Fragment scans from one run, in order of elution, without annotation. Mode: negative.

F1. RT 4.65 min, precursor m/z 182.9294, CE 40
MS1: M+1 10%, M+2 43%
STRONG (> 20 %): 61.9873, 182.9294 | WEAK (≤ 5 %): 146.9689

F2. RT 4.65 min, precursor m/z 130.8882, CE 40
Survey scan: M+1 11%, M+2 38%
STRONG (> 20 %): 130.8883 | MEDIUM (5–20 %): 102.9882 | WEAK (≤ 5 %): 115.9192, 103.9895, 85.0638

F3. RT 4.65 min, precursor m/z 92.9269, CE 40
STRONG (> 20 %): 92.9268

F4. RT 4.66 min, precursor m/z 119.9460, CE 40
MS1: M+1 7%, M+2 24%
STRONG (> 20 %): 61.9873, 92.9588 | MEDIUM (5–20 %): 101.0755, 76.9639, 66.0959

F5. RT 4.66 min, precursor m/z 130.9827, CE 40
STRONG (> 20 %): 102.9875, 115.9191

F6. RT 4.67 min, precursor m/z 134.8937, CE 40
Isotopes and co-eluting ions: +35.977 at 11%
STRONG (> 20 %): 134.8933 | MEDIUM (5–20 %): 92.0242, 99.9243

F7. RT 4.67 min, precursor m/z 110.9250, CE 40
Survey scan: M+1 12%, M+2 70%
STRONG (> 20 %): 110.9246 | MEDIUM (5–20 %): 84.5661, 60.5648

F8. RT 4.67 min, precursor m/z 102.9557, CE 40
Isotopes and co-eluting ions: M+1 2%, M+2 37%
STRONG (> 20 %): 92.9585, 68.5725, 74.9936, 75.4288, 80.1262, 53.7794, 74.7944, 56.0418

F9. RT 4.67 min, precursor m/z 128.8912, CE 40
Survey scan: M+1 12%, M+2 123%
STRONG (> 20 %): 128.8911 | WEAK (≤ 5 %): 102.9880, 93.9433, 112.9225

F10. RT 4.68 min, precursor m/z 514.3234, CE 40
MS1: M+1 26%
STRONG (> 20 %): 61.9873 | WEAK (≤ 5 %): 303.0892, 62.3670, 81.2133

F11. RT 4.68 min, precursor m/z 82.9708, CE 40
STRONG (> 20 %): 69.3829, 62.1397, 51.8286, 74.1225, 75.6504, 68.5939, 51.5077, 55.7662, 59.5132, 64.6195, 65.5357, 71.2697, 80.1458, 52.2100

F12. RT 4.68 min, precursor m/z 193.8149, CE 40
STRONG (> 20 %): 160.8412 | MEDIUM (5–20 %): 158.8459 | WEAK (≤ 5 %): 193.8156, 61.9872

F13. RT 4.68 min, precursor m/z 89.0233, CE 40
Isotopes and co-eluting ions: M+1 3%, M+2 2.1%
STRONG (> 20 %): 89.0233 | WEAK (≤ 5 %): 71.0126, 87.0077, 72.9913

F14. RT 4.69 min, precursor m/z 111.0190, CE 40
STRONG (> 20 %): 111.0186 | MEDIUM (5–20 %): 68.9950, 82.1728

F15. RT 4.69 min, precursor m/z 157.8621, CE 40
STRONG (> 20 %): 130.9827, 61.9873, 102.9876 | MEDIUM (5–20 %): 86.9927, 114.9877, 157.8640, 70.9978, 131.9838, 125.8724 | WEAK (≤ 5 %): 100.9324, 141.8671, 115.9198, 127.8694

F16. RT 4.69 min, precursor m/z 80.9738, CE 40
STRONG (> 20 %): 80.9157

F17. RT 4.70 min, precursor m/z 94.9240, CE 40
STRONG (> 20 %): 78.9580, 94.9239 | MEDIUM (5–20 %): 79.9562

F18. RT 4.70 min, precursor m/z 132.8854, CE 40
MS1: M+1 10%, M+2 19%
STRONG (> 20 %): 132.8855 | MEDIUM (5–20 %): 99.9246 | WEAK (≤ 5 %): 115.9194, 92.0240, 107.0376

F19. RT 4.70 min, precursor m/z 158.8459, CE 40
STRONG (> 20 %): 130.9827, 102.9875, 86.9928 | MEDIUM (5–20 %): 114.9877, 61.9872, 131.9841, 158.8455, 70.9978, 132.9803 | WEAK (≤ 5 %): 103.9887, 127.8696, 115.9889, 100.9326, 141.8679

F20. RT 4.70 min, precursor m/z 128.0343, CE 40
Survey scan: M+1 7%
STRONG (> 20 %): 128.0345, 61.9869 | MEDIUM (5–20 %): 88.8562, 126.2512, 66.3561

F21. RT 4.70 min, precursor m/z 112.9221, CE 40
STRONG (> 20 %): 112.9223 | MEDIUM (5–20 %): 97.9303, 102.9876, 86.9941

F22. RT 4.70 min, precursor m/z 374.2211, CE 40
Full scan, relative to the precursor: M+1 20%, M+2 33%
STRONG (> 20 %): 374.2208, 303.0896, 216.7113, 273.9915, 61.6735, 63.1729

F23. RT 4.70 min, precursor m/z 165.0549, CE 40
STRONG (> 20 %): 137.9442, 61.9873, 121.9490, 147.0444 | MEDIUM (5–20 %): 136.9310, 165.0546, 119.0488, 138.9445, 91.9511, 72.9919 | WEAK (≤ 5 %): 137.9198, 148.0478, 127.8686, 122.9500

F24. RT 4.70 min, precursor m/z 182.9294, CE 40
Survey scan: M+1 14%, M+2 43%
STRONG (> 20 %): 61.9873, 182.9293 | WEAK (≤ 5 %): 146.9692

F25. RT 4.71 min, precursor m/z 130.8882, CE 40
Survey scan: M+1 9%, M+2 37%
STRONG (> 20 %): 130.8883 | WEAK (≤ 5 %): 102.9876, 115.9205, 103.9886

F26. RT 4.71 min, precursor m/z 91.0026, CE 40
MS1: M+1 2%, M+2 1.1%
STRONG (> 20 %): 91.0283

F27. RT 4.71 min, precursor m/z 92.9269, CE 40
STRONG (> 20 %): 92.9270 | MEDIUM (5–20 %): 81.8811

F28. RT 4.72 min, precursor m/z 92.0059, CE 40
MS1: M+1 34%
STRONG (> 20 %): 80.6563

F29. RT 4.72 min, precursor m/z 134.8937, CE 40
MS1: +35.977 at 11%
STRONG (> 20 %): 134.8933 | MEDIUM (5–20 %): 92.0245 | WEAK (≤ 5 %): 99.9244, 71.9546

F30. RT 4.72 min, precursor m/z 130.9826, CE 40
STRONG (> 20 %): 102.9874, 115.9192

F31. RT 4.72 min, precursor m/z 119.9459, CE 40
STRONG (> 20 %): 61.9873, 92.9588

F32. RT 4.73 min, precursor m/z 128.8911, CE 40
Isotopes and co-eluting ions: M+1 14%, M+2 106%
STRONG (> 20 %): 128.8911 | WEAK (≤ 5 %): 102.9876, 61.9877, 88.0396

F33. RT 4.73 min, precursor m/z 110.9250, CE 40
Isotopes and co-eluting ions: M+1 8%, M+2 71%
STRONG (> 20 %): 110.9250 | MEDIUM (5–20 %): 80.1287, 78.7216, 81.3264

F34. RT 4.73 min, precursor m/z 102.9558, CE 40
STRONG (> 20 %): 92.9596, 74.9934, 61.6445

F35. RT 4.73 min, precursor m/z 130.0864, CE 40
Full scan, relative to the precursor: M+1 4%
STRONG (> 20 %): 130.0864, 102.9873 | MEDIUM (5–20 %): 111.1465, 97.0644

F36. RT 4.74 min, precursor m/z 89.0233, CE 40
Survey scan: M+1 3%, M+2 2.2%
STRONG (> 20 %): 89.0233 | WEAK (≤ 5 %): 71.0124, 87.0078

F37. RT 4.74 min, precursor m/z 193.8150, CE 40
STRONG (> 20 %): 160.8414 | MEDIUM (5–20 %): 158.8459 | WEAK (≤ 5 %): 193.8154, 61.9873

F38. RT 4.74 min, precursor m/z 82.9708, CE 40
STRONG (> 20 %): 61.0468, 50.9248, 80.0924, 64.9868, 71.0529

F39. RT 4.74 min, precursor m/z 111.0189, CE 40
STRONG (> 20 %): 111.0190 | MEDIUM (5–20 %): 99.7655, 66.5469, 65.6329

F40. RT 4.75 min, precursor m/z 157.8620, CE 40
STRONG (> 20 %): 130.9826, 61.9873, 102.9876 | MEDIUM (5–20 %): 114.9876, 86.9927, 157.8633, 70.9979, 131.9839, 125.8721 | WEAK (≤ 5 %): 127.8690, 115.9203, 103.9890

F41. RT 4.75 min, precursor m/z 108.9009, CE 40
STRONG (> 20 %): 108.9003, 53.2620, 52.7641, 78.4107

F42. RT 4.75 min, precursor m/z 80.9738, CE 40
STRONG (> 20 %): 51.7644

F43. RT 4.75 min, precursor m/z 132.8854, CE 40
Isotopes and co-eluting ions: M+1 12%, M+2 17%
STRONG (> 20 %): 132.8855 | MEDIUM (5–20 %): 92.0242 | WEAK (≤ 5 %): 115.9198, 99.9240, 107.0346

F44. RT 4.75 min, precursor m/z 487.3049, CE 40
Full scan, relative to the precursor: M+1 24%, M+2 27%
STRONG (> 20 %): 487.3065 | MEDIUM (5–20 %): 218.1794, 472.4024 | WEAK (≤ 5 %): 303.1112, 61.0225

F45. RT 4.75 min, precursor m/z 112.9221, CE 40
STRONG (> 20 %): 112.9217, 102.9874 | MEDIUM (5–20 %): 57.3813

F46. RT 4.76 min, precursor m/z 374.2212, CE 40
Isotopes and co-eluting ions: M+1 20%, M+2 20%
STRONG (> 20 %): 374.2218, 102.2411, 50.4090, 105.8756, 62.1442

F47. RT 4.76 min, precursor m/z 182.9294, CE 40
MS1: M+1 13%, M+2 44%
STRONG (> 20 %): 61.9873, 182.9295 | WEAK (≤ 5 %): 146.9698

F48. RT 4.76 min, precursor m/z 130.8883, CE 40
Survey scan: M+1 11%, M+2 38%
STRONG (> 20 %): 130.8883 | WEAK (≤ 5 %): 102.9877, 112.9607

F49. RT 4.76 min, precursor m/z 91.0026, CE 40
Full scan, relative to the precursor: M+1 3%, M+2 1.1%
STRONG (> 20 %): 80.0690

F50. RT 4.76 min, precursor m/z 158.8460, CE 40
STRONG (> 20 %): 130.9827, 102.9876 | MEDIUM (5–20 %): 114.9876, 86.9927, 61.9872, 131.9838, 158.8453, 70.9979, 132.9800 | WEAK (≤ 5 %): 103.9884, 127.8688, 87.9932, 115.9196, 141.8676

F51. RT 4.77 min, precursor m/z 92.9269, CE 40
STRONG (> 20 %): 92.9270

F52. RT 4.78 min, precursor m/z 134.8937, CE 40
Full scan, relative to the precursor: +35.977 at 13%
STRONG (> 20 %): 134.8936 | MEDIUM (5–20 %): 92.0242 | WEAK (≤ 5 %): 99.9245

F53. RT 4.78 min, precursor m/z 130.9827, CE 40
STRONG (> 20 %): 102.9875, 115.9194

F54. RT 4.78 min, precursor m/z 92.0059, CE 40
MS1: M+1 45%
STRONG (> 20 %): 79.8283

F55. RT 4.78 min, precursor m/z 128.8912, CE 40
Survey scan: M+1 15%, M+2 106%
STRONG (> 20 %): 128.8912 | WEAK (≤ 5 %): 102.9875, 114.2612, 101.2622

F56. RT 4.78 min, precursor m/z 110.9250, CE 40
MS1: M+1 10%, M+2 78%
STRONG (> 20 %): 110.9250 | MEDIUM (5–20 %): 62.1204

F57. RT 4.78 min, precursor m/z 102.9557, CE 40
STRONG (> 20 %): 74.9929, 92.9582, 50.9539

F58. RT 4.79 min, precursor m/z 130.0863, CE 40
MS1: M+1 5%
STRONG (> 20 %): 130.0862, 102.9880

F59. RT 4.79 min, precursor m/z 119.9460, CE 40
STRONG (> 20 %): 61.9873, 92.9590 | MEDIUM (5–20 %): 94.0291, 76.9632

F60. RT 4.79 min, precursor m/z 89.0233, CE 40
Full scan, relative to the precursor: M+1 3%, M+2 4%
STRONG (> 20 %): 89.0233 | WEAK (≤ 5 %): 87.0072, 71.0126, 80.1336

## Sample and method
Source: Homo sapiens
Mass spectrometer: Thermo Q Exactive HF-X Orbitrap
Study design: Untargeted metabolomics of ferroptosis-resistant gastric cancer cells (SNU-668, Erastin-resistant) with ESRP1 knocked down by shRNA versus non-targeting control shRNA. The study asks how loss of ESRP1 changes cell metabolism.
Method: negative ion mode
Genotype: ESRP1 knockdown (shRNA)
Strain: SNU-668 Erastin-resistant
Material: gastric cancer cells
Run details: chromatography: Reversed phase; ACQUITY UPLC HSS T3 (100 x 2.1 mm, 1.8 µm)
Study: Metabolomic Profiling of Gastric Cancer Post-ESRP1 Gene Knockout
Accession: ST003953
